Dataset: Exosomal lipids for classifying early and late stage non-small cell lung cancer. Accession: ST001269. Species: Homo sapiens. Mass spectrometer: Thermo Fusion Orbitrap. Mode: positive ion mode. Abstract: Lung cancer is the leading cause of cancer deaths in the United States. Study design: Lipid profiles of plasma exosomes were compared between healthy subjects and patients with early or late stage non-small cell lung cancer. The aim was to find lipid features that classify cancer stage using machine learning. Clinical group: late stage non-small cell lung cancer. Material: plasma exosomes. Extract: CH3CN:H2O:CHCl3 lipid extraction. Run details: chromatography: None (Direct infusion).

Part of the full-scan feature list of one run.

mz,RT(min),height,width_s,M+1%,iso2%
922.786,2.68,4.0e4,194,-,-
909.788,2.68,4.0e4,92,-,-
732.554,2.68,3.5e4,189,-,-
772.585,2.68,3.5e4,81,-,-
194.126,2.68,3.4e4,43,-,-
814.688,2.68,3.4e4,81,-,-
415.254,2.68,3.2e4,70,-,-
420.319,2.68,3.0e4,49,-,-
794.723,2.68,2.7e4,92,-,-
786.601,2.77,6.1e5,113,-,-
300.202,2.77,1.7e5,22,-,-
302.269,2.77,3.4e4,97,-,-
692.406,2.77,3.1e4,140,-,-
1023.773,2.77,3.1e4,22,-,-
811.561,2.77,3.0e4,38,-,-
804.844,2.77,2.9e4,65,-,-
901.726,2.77,2.8e4,81,-,-
900.802,2.86,2.9e5,216,-,-
511.328,2.86,4.1e4,113,-,-
223.133,2.86,3.8e4,113,-,-
253.180,2.86,3.6e4,92,-,-
823.758,2.86,3.5e4,49,-,-
1009.912,2.86,3.4e4,102,-,-
787.669,2.86,3.3e4,173,-,-
357.067,2.86,3.2e4,65,-,-
423.275,2.86,3.0e4,49,-,-
692.625,2.86,2.7e4,75,-,-
831.805,2.95,3.3e4,140,-,-
218.920,3.04,3.2e4,38,-,-
379.917,3.04,3.1e4,102,-,-
300.202,3.13,1.3e5,27,-,-
805.155,3.13,4.1e4,65,-,-
909.786,3.13,3.6e4,27,-,-
485.290,3.13,3.2e4,65,-,-
573.850,3.13,2.6e4,38,-,-
764.834,3.22,4.1e4,49,68,-
625.851,3.22,2.9e4,38,-,-
787.841,3.31,3.6e4,49,-,-
843.583,3.31,2.9e4,86,-,-
363.930,3.31,2.9e4,113,-,-
709.825,3.31,2.7e4,32,-,-
708.820,3.31,2.5e4,27,-,-
636.880,3.31,2.4e4,65,-,-
845.111,3.39,2.6e4,135,-,-
478.844,3.48,3.9e4,226,-,-
731.843,3.48,3.8e4,189,-,-
462.873,3.48,3.0e4,75,-,-
641.837,3.48,2.8e4,54,-,-
410.856,3.48,2.6e4,97,-,-
799.830,3.48,2.4e4,27,-,-
835.604,3.66,3.2e4,86,-,-
731.606,3.66,3.1e4,162,-,-
852.797,3.66,2.6e4,59,-,-
786.601,3.75,5.9e5,124,-,-
652.412,3.75,4.3e4,270,-,-
533.341,3.75,3.8e4,43,-,-
1001.792,3.75,3.8e4,97,-,-
551.217,3.75,3.3e4,59,-,-
354.337,3.75,3.2e4,59,-,-
467.301,3.75,3.2e4,183,-,-
315.309,3.75,3.1e4,43,-,-
664.603,3.75,3.1e4,70,-,-
226.180,3.75,3.0e4,32,-,-
195.138,3.75,2.8e4,49,-,-
302.269,3.75,2.7e4,43,-,-
234.134,3.93,3.3e4,194,-,-
524.371,3.93,3.2e4,189,-,-
683.490,3.93,2.7e4,70,-,-
548.504,4.02,3.1e5,75,35,-
300.202,4.02,2.5e5,54,13,-
518.317,4.02,3.9e4,108,-,-
489.314,4.02,3.8e4,243,-,-
694.495,4.02,3.7e4,43,-,-
328.357,4.02,3.3e4,92,-,-
696.526,4.02,3.0e4,65,-,-
528.393,4.02,2.7e4,86,-,-
561.331,4.02,2.7e4,49,-,-
553.459,4.11,7.0e4,75,47,-
1057.916,4.11,3.2e4,146,-,-
415.254,4.11,3.1e4,59,-,-
392.313,4.11,2.8e4,86,-,-
243.942,4.11,2.5e4,81,-,-
410.472,4.20,4.1e4,140,-,-
474.291,4.20,3.9e4,32,-,-
376.319,4.20,3.9e4,27,-,-
925.805,4.20,3.5e4,59,-,-
337.329,4.20,3.4e4,178,-,-
384.223,4.20,3.3e4,59,-,-
926.817,4.20,3.3e4,108,-,-
430.389,4.20,3.2e4,70,-,-
228.232,4.20,3.0e4,140,-,-
360.238,4.20,3.0e4,43,-,-
386.238,4.20,2.9e4,65,-,-
539.162,4.20,2.5e4,65,-,-
251.185,4.20,2.4e4,49,-,-
193.159,4.29,4.1e4,361,-,-
436.870,4.38,3.6e4,102,-,-
568.893,4.38,3.5e4,183,-,-
191.107,4.38,3.4e4,97,-,-
785.653,4.38,2.6e4,65,-,-
611.501,4.38,2.5e4,38,-,-
274.274,4.47,3.1e4,59,-,-
874.786,4.56,6.2e5,27,-,-
843.583,4.56,4.2e4,189,-,-
666.836,4.56,4.2e4,183,-,-
732.874,4.56,4.2e4,49,-,-
218.920,4.56,3.8e4,38,-,-
906.840,4.56,3.7e4,102,-,-
227.955,4.56,3.1e4,86,-,-
389.127,4.56,3.0e4,135,-,-
888.802,4.56,2.8e4,216,-,-
814.688,4.56,2.7e4,32,-,-
239.091,4.92,3.5e4,43,-,-
305.172,4.92,3.2e4,32,-,-
218.920,5.10,4.0e4,70,-,-
392.937,5.10,3.5e4,124,-,-
256.962,5.19,4.9e4,232,-,-
595.868,5.19,3.9e4,92,-,-
684.803,5.19,3.8e4,81,-,-
750.793,5.19,3.6e4,86,-,-
542.927,5.19,3.5e4,49,-,-
410.856,5.19,3.3e4,43,-,-
618.830,5.19,2.6e4,49,-,-
566.895,5.19,2.5e4,59,-,-
302.269,5.28,3.0e4,43,-,-
874.786,5.37,5.2e5,49,-,-
265.180,5.37,4.0e4,280,-,-
223.169,5.37,3.0e4,38,-,-
732.554,5.37,3.0e4,70,-,-
654.858,5.37,2.7e4,38,-,-
625.851,5.46,2.3e4,38,-,-
812.839,5.55,2.5e4,27,-,-
379.916,5.64,3.3e4,49,-,-
363.930,5.64,3.2e4,92,-,-
734.823,5.64,3.2e4,65,-,-
397.230,5.73,3.5e4,226,-,-
462.873,5.73,2.8e4,59,-,-
436.870,5.82,3.6e4,70,-,-
300.202,6.00,2.2e5,54,-,-
850.786,6.09,1.6e5,65,-,-
540.535,6.09,3.9e4,65,-,-
531.468,6.09,3.4e4,264,-,-
312.326,6.09,3.3e4,43,-,-
768.590,6.09,3.2e4,102,-,-
270.170,6.09,2.9e4,75,-,-
794.723,6.09,2.6e4,65,-,-
333.204,6.27,5.6e4,286,-,-
271.154,6.27,5.0e4,189,-,-
467.301,6.27,3.6e4,189,-,-
267.159,6.27,3.2e4,27,-,-
874.786,6.36,6.6e5,97,-,-
221.154,6.36,3.9e5,156,12,-
283.190,6.36,9.1e4,151,-,-
331.224,6.36,7.0e4,189,-,-
694.496,6.36,6.3e4,102,-,-
476.395,6.36,5.1e4,286,-,-
1001.791,6.36,5.0e4,205,-,-
303.193,6.36,4.7e4,226,-,-
191.107,6.36,4.4e4,75,-,-
277.216,6.36,4.3e4,253,-,-
781.555,6.36,4.0e4,81,-,-
505.425,6.36,3.9e4,248,-,-
445.288,6.36,3.5e4,38,-,-
1023.773,6.36,3.4e4,70,-,-
299.185,6.36,3.3e4,97,-,-
227.128,6.36,3.3e4,97,-,-
386.326,6.36,3.0e4,70,-,-
901.726,6.36,2.9e4,65,-,-
360.238,6.36,2.8e4,54,-,-
430.265,6.36,2.8e4,86,-,-
580.494,6.36,2.7e4,59,-,-
594.601,6.36,2.7e4,49,-,-
173.449,6.45,1.1e5,81,-,-
616.816,6.54,3.6e4,270,-,-
227.955,6.54,3.3e4,65,-,-
389.127,6.54,2.4e4,43,-,-
850.786,6.63,1.6e5,49,-,-
253.143,6.63,3.9e4,119,-,-
683.491,6.63,3.3e4,113,-,-
181.122,6.63,3.2e4,49,-,-
852.713,6.63,2.6e4,38,-,-
732.874,6.72,4.1e4,162,-,-
595.868,6.72,4.1e4,65,-,-
542.927,6.72,3.6e4,92,-,-
731.606,6.81,3.1e4,65,-,-
592.494,6.81,2.8e4,43,-,-
736.857,6.90,4.1e4,38,-,-
237.185,6.90,3.4e4,59,-,-
922.786,6.90,3.3e4,27,-,-
223.169,6.90,3.1e4,38,-,-
518.317,6.90,3.1e4,65,-,-
259.167,6.90,3.0e4,65,-,-
337.329,6.90,2.8e4,65,-,-
218.139,6.90,2.7e4,167,-,-
300.202,7.17,2.5e5,22,-,-
474.291,7.26,2.9e4,38,-,-
420.319,7.26,2.8e4,129,-,-
640.833,7.35,3.7e4,65,-,-
605.585,7.35,2.9e4,32,-,-
744.852,7.44,6.1e4,388,-,-
